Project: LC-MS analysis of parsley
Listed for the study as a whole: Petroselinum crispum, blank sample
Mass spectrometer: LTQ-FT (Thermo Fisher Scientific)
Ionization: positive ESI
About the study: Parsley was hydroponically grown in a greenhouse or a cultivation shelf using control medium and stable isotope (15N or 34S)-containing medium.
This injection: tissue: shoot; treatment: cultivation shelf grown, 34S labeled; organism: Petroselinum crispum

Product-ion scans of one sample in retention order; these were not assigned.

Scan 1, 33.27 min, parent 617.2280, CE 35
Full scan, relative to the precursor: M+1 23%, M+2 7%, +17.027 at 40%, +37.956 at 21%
439.1078 38
440.1563 55
441.3705 56
470.1680 37
488.2904 29
573.4507 29
585.4355 37
591.0485 38
598.4216 100
599.3522 55

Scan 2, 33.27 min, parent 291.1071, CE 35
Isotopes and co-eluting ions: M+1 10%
125.9557 10
127.0510 32
133.0422 25
169.0488 12
203.9772 10
231.0164 76
245.1656 29
263.0777 11
272.1086 36
273.0209 100

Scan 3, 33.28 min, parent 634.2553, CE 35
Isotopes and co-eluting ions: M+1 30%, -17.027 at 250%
386.2885 65
417.0748 52
501.8985 100
568.4459 60
580.4800 50
589.2274 54
598.3321 58
615.3920 54
616.4054 77
622.5073 49

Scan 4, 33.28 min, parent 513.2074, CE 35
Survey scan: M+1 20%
146.0693 4
188.1312 34
205.0839 100
350.2156 2
351.2470 2
390.3721 2
477.1854 2
482.8494 2
494.0037 2
495.2402 19

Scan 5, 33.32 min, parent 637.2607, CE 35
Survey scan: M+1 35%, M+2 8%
188.0242 44
205.0987 100
337.0410 2
504.4869 2
541.7726 1
592.7178 2
619.2831 5

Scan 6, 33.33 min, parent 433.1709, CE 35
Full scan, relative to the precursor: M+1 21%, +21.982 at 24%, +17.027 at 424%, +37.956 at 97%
145.0506 85
217.1513 100
234.8304 94
270.1617 48
294.9446 26
306.1595 36
327.0477 34
414.3653 60
415.1425 77
423.8835 31

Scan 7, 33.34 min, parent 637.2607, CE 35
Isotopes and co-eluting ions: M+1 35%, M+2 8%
188.0050 51
188.9866 4
205.0898 100
206.0866 5
329.0046 2
337.3088 3
476.0663 3
619.3022 3
620.2287 2
626.9909 1

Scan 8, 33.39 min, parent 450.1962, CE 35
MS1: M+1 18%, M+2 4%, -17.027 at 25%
145.0091 100
162.9150 37
217.1473 93
234.9044 92
252.7742 38
287.1125 72
288.1231 25
295.0786 30
301.0160 42
433.0280 32

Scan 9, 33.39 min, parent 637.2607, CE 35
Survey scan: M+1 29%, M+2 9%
188.0477 38
205.0002 100
337.1046 2
342.6506 1
504.8082 2
590.8099 1
606.5618 1
618.1129 2
619.3631 4

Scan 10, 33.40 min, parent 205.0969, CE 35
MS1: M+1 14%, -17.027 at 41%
187.9945 100

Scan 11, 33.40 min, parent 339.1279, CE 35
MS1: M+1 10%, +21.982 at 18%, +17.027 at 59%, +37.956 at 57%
176.9160 12
201.0113 7
231.0268 44
249.0068 4
294.2887 5
302.9114 22
311.2776 8
319.9517 10
321.0261 100
323.7709 5

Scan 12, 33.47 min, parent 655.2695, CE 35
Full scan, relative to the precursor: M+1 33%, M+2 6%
187.9931 41
205.0701 100
230.9818 3
249.0072 2
276.9857 6
379.1746 4
397.1467 19
414.9097 15
432.6672 2
637.1989 3

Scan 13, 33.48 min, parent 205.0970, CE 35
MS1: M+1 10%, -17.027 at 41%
188.0119 100

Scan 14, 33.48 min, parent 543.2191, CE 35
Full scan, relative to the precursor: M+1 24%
188.1109 50
205.0230 100
258.1348 2
435.6837 2
454.2446 3
475.1221 1
499.3344 2
511.2823 2
524.2128 3
525.1530 6

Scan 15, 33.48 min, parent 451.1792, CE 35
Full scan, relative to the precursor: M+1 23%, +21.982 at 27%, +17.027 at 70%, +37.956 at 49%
145.0625 60
167.0272 95
205.0521 29
217.1172 41
234.8941 59
287.1139 60
288.0604 100
289.1567 72
432.2834 47
433.1717 53

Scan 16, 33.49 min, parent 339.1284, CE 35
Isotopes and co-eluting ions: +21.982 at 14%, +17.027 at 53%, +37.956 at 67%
177.0449 16
181.8092 5
231.0677 33
279.0732 4
292.7508 4
303.0731 26
311.2220 6
320.1625 10
321.1054 100
330.6848 7

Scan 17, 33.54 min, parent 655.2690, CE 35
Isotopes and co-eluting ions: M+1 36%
188.0176 34
205.0230 100
230.9687 3
248.9107 4
277.0501 4
379.1429 6
397.0910 19
414.4009 4
415.1569 12
433.1578 2

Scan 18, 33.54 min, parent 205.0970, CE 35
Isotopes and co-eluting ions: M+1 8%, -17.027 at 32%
188.0937 100

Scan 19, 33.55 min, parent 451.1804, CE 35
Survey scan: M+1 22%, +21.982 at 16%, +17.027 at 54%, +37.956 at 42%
167.0372 40
217.1181 8
235.0750 11
270.9785 8
287.1158 52
288.1313 100
289.1627 23
300.8754 7
432.2743 9
433.1065 16

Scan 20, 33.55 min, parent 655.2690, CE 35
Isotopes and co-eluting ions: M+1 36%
187.9707 38
205.0167 100
206.0575 3
213.0607 2
248.9155 2
277.0211 3
379.1211 6
397.1471 20
414.9462 15
432.6683 3

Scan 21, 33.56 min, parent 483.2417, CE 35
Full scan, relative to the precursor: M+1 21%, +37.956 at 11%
188.2031 16
205.0018 51
273.1655 12
303.1667 100
320.9399 25
339.1208 15
441.7897 11
464.2686 18
465.3405 77
473.0502 14

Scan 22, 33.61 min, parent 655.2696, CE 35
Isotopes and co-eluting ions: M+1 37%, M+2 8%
188.0307 38
205.0980 100
231.0717 2
249.0816 3
277.0790 3
379.1129 5
397.1317 21
415.1011 16
433.1100 3
450.3502 2

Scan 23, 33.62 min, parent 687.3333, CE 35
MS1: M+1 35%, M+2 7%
204.9473 37
258.8941 30
285.1454 15
295.0326 100
303.2068 10
332.9954 27
643.4512 10
668.4333 13
669.2888 15
670.2338 13

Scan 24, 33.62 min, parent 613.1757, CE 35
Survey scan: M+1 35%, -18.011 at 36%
205.1062 6
288.1398 4
393.1450 4
437.0636 4
457.2649 4
475.2426 7
541.1265 3
559.1903 6
577.2302 72
595.1976 100

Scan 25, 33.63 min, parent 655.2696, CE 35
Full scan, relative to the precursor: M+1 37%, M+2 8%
188.0926 39
205.0368 100
230.9955 3
248.9543 3
276.8986 3
351.0668 2
379.2774 5
397.2034 16
414.9937 17
450.6753 2

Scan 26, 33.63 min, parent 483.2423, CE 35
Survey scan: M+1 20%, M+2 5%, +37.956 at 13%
188.0862 27
204.9961 100
303.0201 74
321.1549 20
338.8901 15
351.0904 12
437.2110 19
445.2769 11
465.1776 54
474.8237 18

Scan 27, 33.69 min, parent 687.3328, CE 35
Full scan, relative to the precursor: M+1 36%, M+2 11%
205.0909 58
285.1431 22
295.0365 100
302.2925 26
303.0383 19
312.9061 16
482.4061 23
483.1127 16
668.3071 20
669.4107 38

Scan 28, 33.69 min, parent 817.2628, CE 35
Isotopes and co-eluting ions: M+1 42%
457.2466 11
475.2394 13
493.1042 5
523.1682 3
541.2614 3
559.2897 15
577.2941 68
595.1589 100
612.3841 8
612.9976 67

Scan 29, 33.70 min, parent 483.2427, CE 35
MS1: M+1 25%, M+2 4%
146.1062 14
153.0804 14
188.0533 47
205.0394 85
303.1328 100
321.1379 11
338.8711 12
436.7887 12
447.2885 11
465.2687 55

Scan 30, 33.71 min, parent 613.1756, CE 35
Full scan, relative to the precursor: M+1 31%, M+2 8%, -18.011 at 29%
205.1451 6
408.3677 3
457.3112 5
475.1853 9
492.8383 5
559.2490 12
577.1760 74
578.1999 13
595.1187 100
596.2290 19

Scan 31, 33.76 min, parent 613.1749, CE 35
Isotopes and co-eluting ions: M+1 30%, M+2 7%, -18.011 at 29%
433.1102 2
451.1600 1
457.2587 4
475.2446 9
493.0319 2
541.1236 3
559.1390 9
577.2109 63
594.6938 8
595.3128 100

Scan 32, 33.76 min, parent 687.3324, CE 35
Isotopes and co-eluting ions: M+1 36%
205.0087 63
240.9329 14
285.0128 23
295.0214 100
302.8008 44
312.9217 16
464.7310 19
482.7378 35
668.2344 17
669.4122 32

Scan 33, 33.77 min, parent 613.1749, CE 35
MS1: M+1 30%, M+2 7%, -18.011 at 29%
205.0969 3
457.2896 5
475.1105 11
493.0748 9
559.2551 14
560.3807 5
577.1958 78
578.2641 12
595.1703 100
596.1541 15

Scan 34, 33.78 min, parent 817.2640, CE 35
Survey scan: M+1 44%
433.2491 3
457.2103 9
475.2519 9
493.0845 4
523.1534 4
559.1747 15
577.2282 47
595.1845 100
612.4497 6
613.1279 70

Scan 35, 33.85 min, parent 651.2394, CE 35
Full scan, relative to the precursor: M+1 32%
188.0959 37
205.1159 100
471.2145 2
489.2933 4
531.2047 3
561.1394 1
564.9920 2
565.8704 2
615.3099 4
633.1155 17

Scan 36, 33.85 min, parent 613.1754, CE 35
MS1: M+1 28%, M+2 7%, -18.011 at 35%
433.2222 3
451.1454 3
457.1464 4
475.2023 14
492.9125 3
559.1765 11
577.1764 67
578.2183 10
595.1944 100
596.2501 15

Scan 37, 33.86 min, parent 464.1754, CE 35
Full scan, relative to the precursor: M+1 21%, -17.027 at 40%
145.0137 9
163.0208 21
266.7565 4
302.1661 7
303.0687 8
320.3732 42
320.9829 100
338.2474 13
338.9236 89
356.1239 6

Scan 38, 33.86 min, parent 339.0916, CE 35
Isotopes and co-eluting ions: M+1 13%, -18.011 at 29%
158.9685 7
162.9988 16
176.9514 7
205.1491 10
231.0452 5
261.0236 26
291.1417 19
293.0633 4
303.1990 21
321.2178 100

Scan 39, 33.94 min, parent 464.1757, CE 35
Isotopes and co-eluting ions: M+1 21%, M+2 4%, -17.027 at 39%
144.8916 9
162.8662 22
287.9892 4
302.2162 5
303.0860 6
320.2052 15
320.9094 100
338.8668 92
356.0887 5
446.4610 6

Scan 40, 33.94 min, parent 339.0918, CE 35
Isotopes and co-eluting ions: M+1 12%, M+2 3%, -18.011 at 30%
145.0180 4
159.0372 6
162.9460 17
176.9612 5
261.0833 27
291.0939 23
293.1556 4
303.0558 19
320.3317 35
321.1759 100

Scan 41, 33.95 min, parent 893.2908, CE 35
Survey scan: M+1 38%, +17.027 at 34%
613.0866 50
701.0916 64
731.2014 100
732.7635 50
790.7719 60
811.5121 98
826.4817 65
860.8593 58
872.2220 73
874.0220 55

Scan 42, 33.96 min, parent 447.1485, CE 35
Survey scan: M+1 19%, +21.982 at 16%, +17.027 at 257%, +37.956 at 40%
199.0168 57
262.1906 21
284.3296 18
285.0740 48
315.2390 55
320.9235 33
338.9377 37
428.3561 100
429.2625 54
437.3713 22

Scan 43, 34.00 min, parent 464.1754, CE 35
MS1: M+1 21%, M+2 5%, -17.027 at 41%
144.9950 8
162.8395 24
271.0031 3
302.1268 11
303.0409 6
320.3021 26
321.0487 100
338.3119 18
338.9581 66
356.1582 5

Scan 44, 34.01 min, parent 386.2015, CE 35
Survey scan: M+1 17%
114.8683 12
162.9375 4
206.8511 7
236.9869 25
258.8051 41
294.2059 14
294.9623 100
367.2949 4
367.9823 9
368.7038 58

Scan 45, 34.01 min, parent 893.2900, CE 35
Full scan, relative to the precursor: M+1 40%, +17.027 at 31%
436.4783 33
490.9765 24
682.5756 28
763.5974 35
788.3965 50
852.4965 38
865.8071 29
871.4300 46
874.4949 100
875.3331 24

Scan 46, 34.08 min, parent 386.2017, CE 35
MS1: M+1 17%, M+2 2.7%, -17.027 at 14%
114.9120 11
132.9114 5
162.9523 4
206.9912 8
236.8721 31
258.0479 10
258.8870 40
295.1091 100
367.6608 4
368.6693 66

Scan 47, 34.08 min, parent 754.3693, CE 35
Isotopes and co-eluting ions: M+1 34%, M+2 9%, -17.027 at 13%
398.2798 53
494.1898 49
504.9758 51
544.3843 49
592.7255 49
622.2283 43
638.6602 46
710.4528 58
736.4707 80
741.1702 100

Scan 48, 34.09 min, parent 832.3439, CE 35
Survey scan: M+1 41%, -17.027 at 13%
648.2983 100
660.6284 48
665.6626 32
699.7310 43
720.7983 32
731.3260 54
767.6182 75
768.4973 40
786.5444 33
817.3953 34

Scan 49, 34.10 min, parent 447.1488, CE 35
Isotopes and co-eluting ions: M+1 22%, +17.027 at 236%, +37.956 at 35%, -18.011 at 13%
199.0665 26
262.1696 22
284.2621 8
285.0930 31
315.0693 100
320.9503 9
339.1200 24
428.2666 23
429.1681 41
437.4843 13

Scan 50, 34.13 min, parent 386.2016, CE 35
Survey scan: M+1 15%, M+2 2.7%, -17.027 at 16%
114.9448 9
206.7765 10
236.9076 25
240.9249 4
258.0249 9
258.8748 37
294.3323 22
294.9734 100
368.0112 20
368.8236 49

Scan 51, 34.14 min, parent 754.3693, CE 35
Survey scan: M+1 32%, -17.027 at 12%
560.5635 63
576.3793 40
624.6490 56
688.6406 30
690.1857 39
718.4718 33
722.3114 35
729.7074 41
736.4008 100
737.2512 88

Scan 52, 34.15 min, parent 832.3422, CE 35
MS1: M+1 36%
648.6289 46
700.3226 42
706.4058 43
731.4279 50
767.6381 50
768.3412 54
790.6212 44
807.2813 61
814.3345 40
816.7938 100

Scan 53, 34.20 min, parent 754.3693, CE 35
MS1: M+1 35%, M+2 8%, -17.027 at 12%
292.9971 38
357.0232 36
606.4976 37
690.0732 54
694.4878 52
706.0497 82
719.6517 44
724.4590 60
736.3682 50
745.4033 100

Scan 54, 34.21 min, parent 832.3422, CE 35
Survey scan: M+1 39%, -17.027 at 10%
591.4367 36
628.3404 42
648.3231 81
739.0469 41
786.5013 42
791.4779 61
799.8290 100
814.3885 57
815.7614 34
816.4410 39

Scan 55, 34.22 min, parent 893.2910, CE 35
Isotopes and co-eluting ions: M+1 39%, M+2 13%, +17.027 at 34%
394.1613 52
428.9795 100
501.4985 99
523.4170 77
524.3126 83
626.2536 52
712.4231 51
842.3568 67
849.4446 57
875.5327 80

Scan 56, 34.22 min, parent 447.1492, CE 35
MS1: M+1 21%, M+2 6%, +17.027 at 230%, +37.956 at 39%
199.0688 21
285.1631 31
315.1648 100
320.9651 39
339.0981 40
373.9717 15
423.2132 15
428.3989 84
429.2086 71
430.1386 22

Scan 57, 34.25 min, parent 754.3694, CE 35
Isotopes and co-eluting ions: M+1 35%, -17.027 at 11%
327.2161 22
548.3013 19
593.3958 29
596.4472 21
625.3439 31
689.2552 28
693.3238 28
702.7098 79
737.3432 100
741.3082 44

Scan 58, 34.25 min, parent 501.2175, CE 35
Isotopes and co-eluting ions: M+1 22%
259.9384 8
325.1028 100
335.3373 13
337.2078 10
427.3423 6
464.1280 8
465.1464 7
482.7341 21
483.4306 23
484.2134 9

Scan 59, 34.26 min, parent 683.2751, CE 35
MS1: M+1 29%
437.4284 35
507.1392 42
521.5535 60
634.9734 96
635.7477 34
638.7276 79
646.5306 82
655.5145 85
665.2617 100
671.4898 89

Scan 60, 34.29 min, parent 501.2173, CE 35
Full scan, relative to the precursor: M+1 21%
307.1891 20
310.1171 8
325.0279 100
337.0793 7
369.2098 21
381.1023 10
456.2652 14
482.5146 21
483.2197 67
492.4026 9

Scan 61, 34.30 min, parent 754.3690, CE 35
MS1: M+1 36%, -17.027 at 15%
452.3105 44
495.8839 36
543.2498 32
568.5145 25
572.4658 31
574.4190 58
650.8286 26
694.2247 42
710.6771 19
746.1849 100

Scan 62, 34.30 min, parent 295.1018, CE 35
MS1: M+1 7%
97.0489 28
114.9608 72
132.9792 30
145.0309 35
174.8680 16
229.1534 16
240.9564 36
258.9712 100
276.9960 75
278.2521 13

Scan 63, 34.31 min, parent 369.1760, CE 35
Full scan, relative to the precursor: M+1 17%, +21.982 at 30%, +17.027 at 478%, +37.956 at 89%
181.9301 17
206.2314 3
298.1812 4
323.2164 7
327.2577 18
333.2556 10
336.7695 16
340.6731 5
351.1154 100
352.0491 4

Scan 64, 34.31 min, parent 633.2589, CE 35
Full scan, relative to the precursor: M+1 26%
265.2643 17
449.0950 35
457.1505 24
500.5505 23
518.4294 100
595.3211 16
614.3031 49
615.3930 66
621.6422 28
623.9721 21

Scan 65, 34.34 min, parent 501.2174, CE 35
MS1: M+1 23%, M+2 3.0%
265.0332 21
321.3550 17
325.0333 100
337.0554 18
343.3577 19
396.4259 30
455.2708 20
457.2984 21
482.7006 61
483.3573 98

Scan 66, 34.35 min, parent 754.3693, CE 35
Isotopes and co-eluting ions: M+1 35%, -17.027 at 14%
425.1810 57
560.5007 100
569.9818 83
620.1885 55
623.3836 62
640.4637 82
679.8529 54
711.4068 54
724.3210 71
737.7269 87

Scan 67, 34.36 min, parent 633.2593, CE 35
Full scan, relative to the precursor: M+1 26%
388.8511 14
448.9019 28
457.3417 13
500.4252 17
518.4493 100
548.9420 16
568.3047 13
602.2318 13
615.2870 17
619.4782 15

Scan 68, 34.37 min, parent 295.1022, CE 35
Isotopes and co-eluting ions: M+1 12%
97.0126 44
114.9501 100
132.9239 58
144.9618 51
150.0409 19
174.9988 18
241.1038 41
249.1059 19
259.1616 100
277.0625 92

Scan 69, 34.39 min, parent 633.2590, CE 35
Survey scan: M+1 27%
389.4608 7
452.3903 9
456.2596 8
500.8145 9
518.4772 100
566.6550 11
587.4728 9
589.3526 25
614.2924 14
615.3491 20

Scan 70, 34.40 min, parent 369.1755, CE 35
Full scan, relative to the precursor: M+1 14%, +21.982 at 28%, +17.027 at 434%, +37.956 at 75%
182.1731 20
237.2643 7
266.1873 9
278.9637 8
323.0820 11
327.1667 39
333.2783 19
336.7993 16
351.1332 100
352.2299 16

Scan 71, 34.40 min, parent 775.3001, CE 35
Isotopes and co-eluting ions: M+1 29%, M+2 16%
406.0875 33
406.9258 72
425.0980 40
567.6668 39
576.8730 38
600.6321 48
731.0089 37
757.3753 94
761.2988 100
767.7842 61

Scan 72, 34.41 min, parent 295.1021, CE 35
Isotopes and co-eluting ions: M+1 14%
96.9851 42
114.9847 100
132.9232 49
145.0278 56
150.0035 22
175.0212 26
240.9686 50
249.0622 27
259.0658 99
277.0976 97

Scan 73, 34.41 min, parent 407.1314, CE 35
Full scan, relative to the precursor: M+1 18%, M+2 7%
275.0045 100
302.0941 15
302.9075 7
349.0974 8
361.2257 9
362.2847 40
371.1885 19
377.2173 9
388.1604 18
389.2472 36

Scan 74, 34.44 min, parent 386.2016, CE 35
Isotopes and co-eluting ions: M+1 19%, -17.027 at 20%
206.9390 22
225.0550 49
287.1973 24
295.2595 45
296.0676 42
325.2992 28
343.0419 100
368.4494 23
369.2711 81
370.2131 22

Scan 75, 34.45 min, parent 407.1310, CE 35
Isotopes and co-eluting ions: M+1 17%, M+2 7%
275.1014 100
292.8051 9
302.1995 14
340.3760 8
349.0195 7
362.3117 34
369.8751 9
371.1994 9
389.1408 56
398.1485 16

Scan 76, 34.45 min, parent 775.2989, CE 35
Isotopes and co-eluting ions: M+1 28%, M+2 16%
275.2905 44
407.2233 100
433.3317 22
450.2507 37
502.3145 44
613.5034 75
637.5159 25
725.5048 47
745.5199 49
757.3142 24

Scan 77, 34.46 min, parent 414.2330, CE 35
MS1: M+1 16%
282.1363 18
295.0322 94
347.2521 16
360.3895 84
369.0378 24
393.0427 21
394.1965 35
395.2208 59
396.3159 100
405.2776 17

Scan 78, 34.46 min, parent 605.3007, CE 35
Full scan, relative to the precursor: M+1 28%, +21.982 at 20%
395.9677 23
420.4966 87
421.2250 34
422.9433 25
473.2297 27
490.1613 26
524.2321 73
561.2126 42
586.3741 65
587.4210 100

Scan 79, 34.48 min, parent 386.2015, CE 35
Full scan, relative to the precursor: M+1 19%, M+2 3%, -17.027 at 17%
114.9408 10
132.9562 5
162.9113 5
206.8337 10
237.0015 25
258.0069 5
258.7759 37
294.3676 16
294.9951 100
367.3499 6

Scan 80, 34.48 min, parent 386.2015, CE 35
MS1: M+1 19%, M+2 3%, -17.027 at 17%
207.2024 17
225.1941 22
295.0761 13
296.1005 22
299.1977 13
327.3138 18
340.8672 43
343.3065 46
368.7505 18
369.3977 100

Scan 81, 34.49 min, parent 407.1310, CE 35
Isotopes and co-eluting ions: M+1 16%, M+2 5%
275.1778 100
302.3392 27
303.3502 17
340.2948 11
361.2791 21
362.2589 35
363.1940 12
371.1138 14
388.1662 21
389.1915 68

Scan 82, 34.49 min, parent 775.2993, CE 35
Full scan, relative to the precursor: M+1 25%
287.2361 60
407.0379 38
501.1952 42
569.2631 36
595.0161 40
601.3424 53
619.6924 31
632.1071 68
743.1638 61
757.0050 100

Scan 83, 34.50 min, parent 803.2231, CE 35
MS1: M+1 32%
287.1544 22
317.1531 55
329.1308 6
460.9167 10
479.1387 100
539.1420 9
641.0387 68
670.3292 9
671.3001 6
784.3709 14

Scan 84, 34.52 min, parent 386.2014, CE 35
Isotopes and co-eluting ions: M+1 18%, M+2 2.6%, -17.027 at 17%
115.0092 10
132.9043 5
162.8081 5
206.9829 8
236.2726 6
236.9732 23
258.8214 43
295.0134 100
367.3641 6
368.7018 71

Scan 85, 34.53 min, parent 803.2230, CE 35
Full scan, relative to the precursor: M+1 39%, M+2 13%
317.0927 37
479.2067 100
503.3524 6
592.6188 8
634.0511 8
641.0362 56
690.3858 9
752.1868 7
754.1585 8
759.2245 7

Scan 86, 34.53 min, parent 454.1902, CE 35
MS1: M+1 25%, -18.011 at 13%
133.0815 3
162.0260 9
179.9885 10
256.0863 12
274.0650 100
292.1085 4
407.2026 3
418.3398 1
435.3758 3
436.2018 9

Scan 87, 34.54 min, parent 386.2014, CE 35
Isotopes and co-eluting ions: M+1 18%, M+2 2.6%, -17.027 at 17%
207.1681 15
225.1246 17
258.9595 17
259.7064 15
295.2717 22
296.0029 39
343.3612 22
351.1452 21
369.4081 100
377.7137 19

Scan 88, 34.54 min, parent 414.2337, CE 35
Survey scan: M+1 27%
189.1637 14
258.7967 13
282.3404 20
294.9259 23
368.7485 14
377.2937 17
394.2487 27
395.4635 32
396.3494 100
405.4458 18

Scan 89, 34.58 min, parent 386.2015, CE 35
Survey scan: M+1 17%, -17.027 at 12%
114.9336 11
206.1774 10
207.0145 6
223.0705 12
224.0844 10
236.8588 33
258.2799 11
258.9253 32
295.0204 100
376.9960 6

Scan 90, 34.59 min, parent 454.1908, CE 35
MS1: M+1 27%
133.0826 3
162.0461 8
179.9718 10
256.1049 13
274.0637 100
292.1149 5
407.2318 1
418.0689 2
435.3854 2
436.1464 11

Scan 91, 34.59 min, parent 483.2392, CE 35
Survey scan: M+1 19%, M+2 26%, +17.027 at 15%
147.0074 1
320.2552 1
321.1917 2
399.2425 5
429.2568 2
439.3192 2
447.2578 4
465.2363 100
466.1216 2
471.4087 1

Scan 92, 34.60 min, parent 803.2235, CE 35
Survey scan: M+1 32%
245.0445 12
317.2429 47
479.1331 100
586.8040 8
640.8969 100
705.8906 14
716.8865 10
784.4734 26
785.5753 20
791.3214 10

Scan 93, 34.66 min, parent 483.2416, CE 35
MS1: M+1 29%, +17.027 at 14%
146.9873 2
320.2969 3
321.2370 3
399.2430 8
429.2176 3
439.3064 5
447.2646 7
464.4048 10
465.2696 100
466.3835 2

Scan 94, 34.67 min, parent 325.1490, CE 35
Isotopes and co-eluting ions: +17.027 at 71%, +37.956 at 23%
163.0084 3
212.0806 4
268.1613 100
269.2193 19
277.1144 1
306.9943 13

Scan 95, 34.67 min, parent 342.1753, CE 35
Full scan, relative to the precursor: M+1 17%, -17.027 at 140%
117.0394 16
162.9089 98
179.0222 58
180.0659 57
207.0789 10
208.0541 4
296.7203 4
297.3215 7
305.3538 3
323.2195 100

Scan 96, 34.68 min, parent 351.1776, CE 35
214.0561 2
248.1695 24
266.0688 100
292.1219 1
333.2129 7

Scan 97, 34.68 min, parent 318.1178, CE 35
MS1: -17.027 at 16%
110.0586 2
125.9549 2
138.0391 4
139.0523 11
156.0033 100
272.0814 1
273.9670 2
290.2566 3
300.1367 9
300.8186 4

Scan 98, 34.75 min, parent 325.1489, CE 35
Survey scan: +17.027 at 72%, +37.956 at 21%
162.9705 4
212.2199 4
268.2052 100
269.1641 20
306.9988 10

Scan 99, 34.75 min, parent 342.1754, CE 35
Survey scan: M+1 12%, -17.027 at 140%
117.0420 9
162.9500 69
178.9818 56
180.0943 34
207.0612 12
208.1492 3
297.2259 3
323.1742 100
324.1556 70
324.8729 74

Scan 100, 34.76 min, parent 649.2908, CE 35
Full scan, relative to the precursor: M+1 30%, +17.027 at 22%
467.5716 70
487.2060 73
504.5456 60
506.0170 100
543.6105 71
556.6940 50
605.2842 47
614.2320 53
631.1181 96
639.8740 79
